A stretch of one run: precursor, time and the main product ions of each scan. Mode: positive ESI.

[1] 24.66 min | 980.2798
strong (>30%): 149.0453 221.0849 225.0434 281.0522 299.0626 341.0189 355.0707 359.0297 415.0379
medium (5-30%): 147.0658 207.0327 239.0958 285.0105 429.0886

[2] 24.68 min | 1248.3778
strong (>30%): 237.0799
medium (5-30%): 207.0689 223.0642 238.0802
weak (<5%): 311.0999

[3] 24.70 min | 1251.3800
strong (>30%): 237.0797
medium (5-30%): 118.1241 189.0513 210.1496 223.0619 238.0801 239.0767 249.9534 324.1538 507.7251 893.0854 952.4768 1044.7439 1199.4224

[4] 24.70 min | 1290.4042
strong (>30%): 415.2043 1180.1619 1228.3473 1231.0237 1247.8234 1273.4849
medium (5-30%): 1232.1124 1236.9296 1274.7228

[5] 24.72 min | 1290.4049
strong (>30%): 1012.9754 1072.8080 1233.7886 1236.1620 1240.0321
medium (5-30%): 1036.2463

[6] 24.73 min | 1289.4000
strong (>30%): 626.7632 679.5129 806.3976 873.5250 882.9269 1006.8660 1138.8859 1204.0469 1204.9177 1217.1595 1231.0828 1253.4415 1270.8624 1271.7222

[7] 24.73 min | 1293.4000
strong (>30%): 807.7747 1040.0256 1045.7681 1141.1907 1235.3719 1243.6986 1275.0229 1275.8989
medium (5-30%): 699.2500 1096.9978

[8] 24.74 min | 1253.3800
strong (>30%): 237.0799 238.0802 239.0768
medium (5-30%): 139.9940 155.0869 180.2075 189.0971 190.8989 223.0628 240.0812 270.2601 377.6685 793.3749 1183.0183

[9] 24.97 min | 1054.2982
strong (>30%): 149.0452 221.0849 225.0433 281.0520 299.0625 341.0186 355.0704 359.0287 415.0374
medium (5-30%): 207.0333 239.0961 285.0114 326.9665 400.9806

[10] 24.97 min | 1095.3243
strong (>30%): 417.8167 787.4496 893.9893 947.1081 985.9302 1048.9541 1075.8989
medium (5-30%): 311.0104 489.2820 829.5159 843.7726 1074.9557 1077.1512 1079.9458

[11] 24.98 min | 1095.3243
strong (>30%): 466.4891 1037.8087 1059.5333 1075.1335 1076.0448 1077.3091 1080.8049
medium (5-30%): 472.4716 547.2433 733.6255 821.5553 843.8598 886.0284 979.6149

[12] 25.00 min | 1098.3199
strong (>30%): 1039.8208
medium (5-30%): 397.3497 751.7490 893.9401 915.0767 915.8826 939.9278 1038.2502 1065.0776 1076.0052 1081.0813

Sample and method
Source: Homo sapiens
Instrument: LTQ Velos ETD
Clinical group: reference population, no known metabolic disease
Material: cerebrospinal fluid
Method: LC-MS/MS lipidomics, positive mode
Title: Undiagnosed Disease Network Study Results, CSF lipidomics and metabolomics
